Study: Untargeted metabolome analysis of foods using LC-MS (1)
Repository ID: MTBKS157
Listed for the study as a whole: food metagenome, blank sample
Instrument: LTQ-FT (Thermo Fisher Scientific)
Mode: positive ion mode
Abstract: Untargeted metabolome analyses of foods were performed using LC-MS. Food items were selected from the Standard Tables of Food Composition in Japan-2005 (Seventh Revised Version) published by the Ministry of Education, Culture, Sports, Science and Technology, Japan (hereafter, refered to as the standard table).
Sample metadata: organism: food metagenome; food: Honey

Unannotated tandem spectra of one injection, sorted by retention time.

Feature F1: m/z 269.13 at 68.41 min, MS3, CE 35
225.4831: 0.03
213.1801: 1.00
212.1004: 0.50

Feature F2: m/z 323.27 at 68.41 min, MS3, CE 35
305.4123: 1.00
295.0154: 0.59
290.9617: 0.29
265.0367: 0.34
249.0005: 0.31
247.1244: 0.35
244.9500: 0.36
239.3857: 0.67
205.3273: 0.23
183.1382: 0.14
169.0561: 0.12
134.9167: 0.24
131.0664: 0.54
121.0490: 0.09

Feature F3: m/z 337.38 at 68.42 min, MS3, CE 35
319.3359: 0.88
263.0059: 0.37
251.1350: 0.14
188.9654: 0.61
163.1604: 0.41
145.0347: 0.09
132.6350: 1.00

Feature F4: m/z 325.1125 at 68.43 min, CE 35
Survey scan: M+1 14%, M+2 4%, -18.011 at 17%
307.1837: 0.44
288.9809: 0.99
288.3578: 0.15
280.8850: 0.05
279.2613: 0.16
270.9529: 0.36
269.2313: 0.75
268.1635: 1.00
259.0021: 0.23
258.2338: 0.11
253.1083: 0.10
246.9205: 0.03
241.0531: 0.03
237.2988: 0.02
162.8132: 0.20
155.0819: 0.03
145.0004: 0.11
129.0331: 0.02

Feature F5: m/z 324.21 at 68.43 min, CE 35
306.1789: 0.13
278.2455: 0.07
268.2353: 1.00
212.0800: 0.03
151.1212: 0.02

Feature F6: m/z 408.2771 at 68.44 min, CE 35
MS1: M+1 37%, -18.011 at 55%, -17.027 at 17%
399.7931: 0.18
390.3760: 1.00
379.9139: 0.12
373.2257: 0.10
372.4174: 0.33
364.4244: 0.28
362.2639: 0.26
355.1366: 0.05
351.4005: 0.15
350.3964: 0.06
345.2654: 0.08
337.3195: 0.05
281.9703: 0.07
253.0959: 0.12
242.2103: 0.20
235.0494: 0.07
202.1205: 0.08
196.1736: 0.07

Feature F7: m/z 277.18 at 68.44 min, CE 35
259.1252: 0.17
235.2015: 0.06
231.1408: 1.00
213.1355: 0.13
149.1136: 0.02
131.0034: 0.07
123.1556: 0.04

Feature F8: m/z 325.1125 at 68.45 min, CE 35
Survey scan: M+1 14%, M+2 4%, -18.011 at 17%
317.6587: 0.03
317.0558: 0.04
308.2075: 0.24
307.1662: 0.09
290.0270: 0.42
289.1845: 0.08
285.1903: 0.04
271.9702: 0.05
270.2968: 0.31
269.2578: 1.00
263.0020: 0.04
259.1625: 0.05
253.9810: 0.06
240.9722: 0.04
236.0295: 0.08
224.1295: 0.04
213.1586: 0.05
181.9123: 0.04

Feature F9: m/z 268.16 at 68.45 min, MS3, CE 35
252.1196: 0.04
212.1454: 1.00
195.9056: 0.05
184.1820: 0.07
165.9292: 0.03

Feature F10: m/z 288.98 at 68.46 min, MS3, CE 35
261.2759: 0.26
253.1424: 0.84
163.2126: 1.00
152.9740: 0.15
144.2955: 0.13
127.2585: 0.13

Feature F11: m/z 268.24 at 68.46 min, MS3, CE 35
252.2081: 0.04
212.0518: 1.00

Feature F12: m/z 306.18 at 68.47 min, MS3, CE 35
288.1093: 0.26
279.2143: 0.06
278.1710: 1.00
260.1818: 0.81
204.0311: 0.07
174.8491: 0.13
174.1554: 0.06
155.8116: 0.07
147.0804: 0.12
133.1143: 0.09
131.9867: 0.02
128.1368: 0.08
